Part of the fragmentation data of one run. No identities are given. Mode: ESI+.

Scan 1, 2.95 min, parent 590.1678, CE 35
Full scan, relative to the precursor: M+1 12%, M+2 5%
mass,intensity
314.0649,999
315.0682,633

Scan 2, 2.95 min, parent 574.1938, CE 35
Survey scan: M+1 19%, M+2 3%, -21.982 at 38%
mass,intensity
298.0908,999
299.0942,631
226.0693,131
352.0208,80
227.0729,51
208.0588,48

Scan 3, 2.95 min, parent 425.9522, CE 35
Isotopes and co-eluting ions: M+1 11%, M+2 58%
mass,intensity
352.0207,999
112.8960,62
97.0125,25
98.1099,23
241.0046,22
390.1075,21
279.9132,20

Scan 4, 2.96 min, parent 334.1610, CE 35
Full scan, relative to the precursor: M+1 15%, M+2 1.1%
mass,intensity
59.0608,999

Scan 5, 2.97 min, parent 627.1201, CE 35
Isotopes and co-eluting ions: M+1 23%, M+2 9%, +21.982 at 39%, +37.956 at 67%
mass,intensity
352.0208,999

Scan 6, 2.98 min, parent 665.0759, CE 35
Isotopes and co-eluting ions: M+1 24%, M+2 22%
mass,intensity
352.0211,999
608.3925,63
298.7950,62
565.2103,61
149.9754,61
464.1872,61
197.8369,60
107.0167,58
150.0071,52

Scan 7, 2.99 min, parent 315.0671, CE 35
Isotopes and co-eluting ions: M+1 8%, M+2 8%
mass,intensity
315.0682,999
311.3275,149
213.9799,134
137.0008,118

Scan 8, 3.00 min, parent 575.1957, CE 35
mass,intensity
352.0219,999
298.0905,391
300.0961,280
299.0944,275
352.0421,186
271.1422,179
452.6690,176
462.7259,155
273.2701,146
323.7331,140
87.0150,134

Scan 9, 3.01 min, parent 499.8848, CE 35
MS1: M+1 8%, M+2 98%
mass,intensity
352.0209,999
417.2306,119
303.1877,113
478.4083,106
296.7473,103
121.9923,99
119.0298,98
202.9998,97
142.9736,95
194.7746,95
100.1382,92

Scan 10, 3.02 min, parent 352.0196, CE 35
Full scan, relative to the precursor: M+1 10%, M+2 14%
mass,intensity
352.0210,999
107.9187,142
304.0947,134
244.8610,132
332.3224,126
71.0212,117

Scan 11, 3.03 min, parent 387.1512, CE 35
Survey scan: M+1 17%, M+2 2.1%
mass,intensity
112.0511,999
134.8705,39
171.7881,36
123.1525,32

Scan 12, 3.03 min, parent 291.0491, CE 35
mass,intensity
57.0337,999
228.2333,761
59.0494,703
175.0019,556
276.6952,527
88.9813,492
59.0606,446
115.0759,439
114.8847,414
82.0305,404

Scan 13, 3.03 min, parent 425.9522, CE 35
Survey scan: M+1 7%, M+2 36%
mass,intensity
352.0206,999
255.0524,383
193.0529,370
84.9775,356
70.0654,350
53.0787,335
157.8865,325

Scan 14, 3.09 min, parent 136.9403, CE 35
mass,intensity
119.0356,999
81.0703,762
63.8864,717
111.9558,707
54.8988,660

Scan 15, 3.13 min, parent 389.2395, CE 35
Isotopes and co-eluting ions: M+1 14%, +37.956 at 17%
mass,intensity
72.0810,999
86.0968,619
195.7776,320
176.0989,318
93.1225,310
285.8632,293
346.1832,277
123.0828,273
149.9803,268

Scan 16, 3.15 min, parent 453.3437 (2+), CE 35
mass,intensity
453.3450,999
114.0918,854
209.1655,243
444.3393,239
228.1600,199
444.8414,191
435.3344,182
322.2508,137
96.0812,127
113.1079,86
565.4467,74
548.4193,69
655.1380,67
119.7569,67
303.9954,64
440.7102,63
737.3854,63
90.3264,63
887.9965,63
348.2320,62
57.0191,61
534.7100,61
305.1906,61
448.0677,61
781.2245,60
86.0427,60
443.9625,59
136.4970,58

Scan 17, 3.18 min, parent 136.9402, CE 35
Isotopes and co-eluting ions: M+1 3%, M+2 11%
mass,intensity
94.0405,999
119.0355,900
110.0351,818
116.0596,747
55.0293,698

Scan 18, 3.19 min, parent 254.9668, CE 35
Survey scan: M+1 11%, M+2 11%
mass,intensity
236.9565,999
64.9434,554
130.1594,539
76.0936,407

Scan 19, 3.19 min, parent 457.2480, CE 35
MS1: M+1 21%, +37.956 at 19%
mass,intensity
342.1862,999
70.0654,881
215.1400,652
149.9966,586
457.2494,545
150.0041,520
229.1553,504
104.0535,482
68.0326,426
105.1281,410
58.0453,391
149.9854,344

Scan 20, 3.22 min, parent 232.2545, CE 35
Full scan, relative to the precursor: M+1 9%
mass,intensity
149.9953,999
149.9865,830
232.2552,827
230.0887,668

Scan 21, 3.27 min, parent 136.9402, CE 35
mass,intensity
110.0351,999
119.0356,725
94.0403,557
81.0700,344
61.0659,323
130.1440,292

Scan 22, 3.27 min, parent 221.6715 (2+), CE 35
mass,intensity
102.0918,999
58.0655,822
98.9758,678
123.1173,620
258.1709,586
81.0703,404
116.9865,255
84.0812,230
221.6722,214
302.1973,165
62.0604,145
380.2807,115
140.0023,91
67.0545,78
158.0127,71
95.0859,63
103.0951,62
259.1743,61
140.1438,59
134.9965,48
303.2014,45
79.0547,42
82.0735,40
128.1071,40
57.0701,36
124.1209,35
417.2424,32
165.6840,31

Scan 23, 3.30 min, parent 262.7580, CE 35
mass,intensity
112.8962,999
114.8936,364
59.0494,103
215.7893,74
188.0254,69
254.1946,68
204.0124,65

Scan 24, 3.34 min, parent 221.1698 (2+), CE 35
mass,intensity
102.0919,999
58.0655,761
123.1175,483
81.0705,482
258.1713,477
221.1710,454
62.0603,210
173.5363,189
98.9756,179
302.1976,163
380.2813,120
84.0812,118
67.0546,99
324.6061,95
321.2384,88
92.3510,87
71.2888,86
54.0489,86
53.8065,85
353.6241,85
95.0855,81
183.5011,78
290.7573,77
188.2011,76
103.0957,75
119.9755,74
73.9160,73
52.2971,72

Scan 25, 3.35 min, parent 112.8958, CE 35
mass,intensity
95.0244,999
112.8960,736
66.9091,366
75.9521,331

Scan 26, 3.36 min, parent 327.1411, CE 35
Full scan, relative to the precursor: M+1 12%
mass,intensity
59.0608,999
137.0463,49

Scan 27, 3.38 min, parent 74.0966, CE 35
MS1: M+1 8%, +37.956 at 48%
mass,intensity
74.0969,999
56.0497,167

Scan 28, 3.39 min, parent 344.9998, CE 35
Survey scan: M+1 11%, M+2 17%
mass,intensity
345.0011,999
212.9583,248
136.0718,195
118.0863,189
111.8816,189
247.0073,183
56.9755,165

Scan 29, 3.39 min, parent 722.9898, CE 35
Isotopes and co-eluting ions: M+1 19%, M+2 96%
mass,intensity
307.0451,999
345.0009,262
418.9354,203
175.0022,74
112.8959,53
124.8589,29
360.2569,26
70.8955,25
68.9491,23
61.9476,22

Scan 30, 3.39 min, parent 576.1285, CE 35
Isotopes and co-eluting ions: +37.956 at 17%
mass,intensity
307.0450,999
308.0484,590
175.0022,126
309.0439,28
174.9946,20

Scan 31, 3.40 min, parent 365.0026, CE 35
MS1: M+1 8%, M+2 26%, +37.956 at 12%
mass,intensity
96.9223,999
307.0459,822
149.9757,251
329.0268,247
150.0077,180
86.0588,165
67.8958,149

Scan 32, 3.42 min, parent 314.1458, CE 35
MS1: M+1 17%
mass,intensity
137.0464,999

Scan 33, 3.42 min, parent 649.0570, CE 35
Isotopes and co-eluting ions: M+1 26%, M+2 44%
mass,intensity
112.8962,999
345.0012,344
307.0454,97
380.9773,22

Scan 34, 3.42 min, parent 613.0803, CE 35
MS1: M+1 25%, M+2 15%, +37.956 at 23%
mass,intensity
345.0011,999
212.9584,96

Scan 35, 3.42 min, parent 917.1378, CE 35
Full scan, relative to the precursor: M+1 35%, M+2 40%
mass,intensity
112.8962,999
345.0010,854
380.9781,197
307.0455,160
613.0818,28
212.9575,25
440.4957,25
477.9395,23
149.9963,23
354.6823,22
339.7303,21
252.2081,21
115.1477,21
149.9258,20
133.1457,20

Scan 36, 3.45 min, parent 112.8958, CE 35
mass,intensity
54.8736,999
112.8960,903
62.2301,858
82.7897,783
64.5990,768
92.1634,760
59.6120,725
70.6042,711
52.3458,704

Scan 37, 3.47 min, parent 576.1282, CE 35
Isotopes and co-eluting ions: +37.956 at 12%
mass,intensity
307.0452,999
308.0485,590
175.0023,125
309.0438,22

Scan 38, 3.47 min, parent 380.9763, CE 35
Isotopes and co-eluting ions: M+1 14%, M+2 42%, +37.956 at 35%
mass,intensity
112.8962,999
137.0464,105
345.0009,57
112.0510,49
307.0452,36
190.1225,25
228.2191,22
162.1279,21

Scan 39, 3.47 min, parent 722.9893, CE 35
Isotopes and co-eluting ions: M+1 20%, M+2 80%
mass,intensity
307.0451,999
345.0010,346
418.9349,203
175.0022,88
112.8961,73
651.0369,50
81.0709,35
696.6954,34
195.2394,33
271.0253,33
88.0810,29
70.8984,29
85.0536,29
54.0582,25

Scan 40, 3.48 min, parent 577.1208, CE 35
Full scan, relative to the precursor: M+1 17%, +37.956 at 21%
mass,intensity
309.0430,999
307.0451,379
308.0489,300
177.0004,67
175.0019,45
220.1352,35
138.9072,32
109.9346,28
94.0422,27

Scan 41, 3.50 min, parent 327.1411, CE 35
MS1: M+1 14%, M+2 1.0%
mass,intensity
59.0608,999
137.0463,39

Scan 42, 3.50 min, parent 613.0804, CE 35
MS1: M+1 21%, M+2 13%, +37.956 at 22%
mass,intensity
345.0012,999
212.9582,102
345.0217,71

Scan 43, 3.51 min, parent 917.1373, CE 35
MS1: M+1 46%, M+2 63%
mass,intensity
112.8963,999
345.0014,879
380.9780,195
307.0457,111
676.7230,24
257.7227,23
411.7983,22
201.8635,21
751.9323,21
423.5184,21

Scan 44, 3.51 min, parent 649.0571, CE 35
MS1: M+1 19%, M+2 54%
mass,intensity
112.8963,999
345.0013,414
307.0449,131
380.9771,32

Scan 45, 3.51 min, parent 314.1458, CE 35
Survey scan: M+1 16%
mass,intensity
137.0464,999

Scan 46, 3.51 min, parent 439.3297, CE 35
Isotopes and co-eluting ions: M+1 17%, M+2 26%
mass,intensity
202.1809,999
102.0919,147
62.0603,31

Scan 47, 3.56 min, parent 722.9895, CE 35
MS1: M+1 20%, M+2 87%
mass,intensity
307.0450,999
345.0010,292
418.9341,183
112.8960,95
651.0423,64
307.0249,48
175.0028,48
403.9748,35
156.8396,30
226.0489,29
470.7798,29

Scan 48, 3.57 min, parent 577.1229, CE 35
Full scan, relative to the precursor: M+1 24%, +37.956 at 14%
mass,intensity
309.0431,999
307.0455,356
308.0490,253
176.9997,94
175.0025,40
176.0054,34
86.0306,33
343.6833,32
245.2193,31
383.4482,31
479.1968,29
165.8634,29
296.2269,29
468.1039,27
105.8626,25

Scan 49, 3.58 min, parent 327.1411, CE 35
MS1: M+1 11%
mass,intensity
59.0608,999
137.0465,44

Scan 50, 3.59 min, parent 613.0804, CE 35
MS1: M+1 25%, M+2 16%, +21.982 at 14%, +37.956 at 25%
mass,intensity
345.0011,999
212.9581,76

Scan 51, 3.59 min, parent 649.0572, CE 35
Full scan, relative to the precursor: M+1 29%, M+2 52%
mass,intensity
112.8962,999
345.0012,421
307.0455,113
380.9793,21

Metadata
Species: Vibrio cholerae
Instrument: Thermo Fusion Orbitrap
Run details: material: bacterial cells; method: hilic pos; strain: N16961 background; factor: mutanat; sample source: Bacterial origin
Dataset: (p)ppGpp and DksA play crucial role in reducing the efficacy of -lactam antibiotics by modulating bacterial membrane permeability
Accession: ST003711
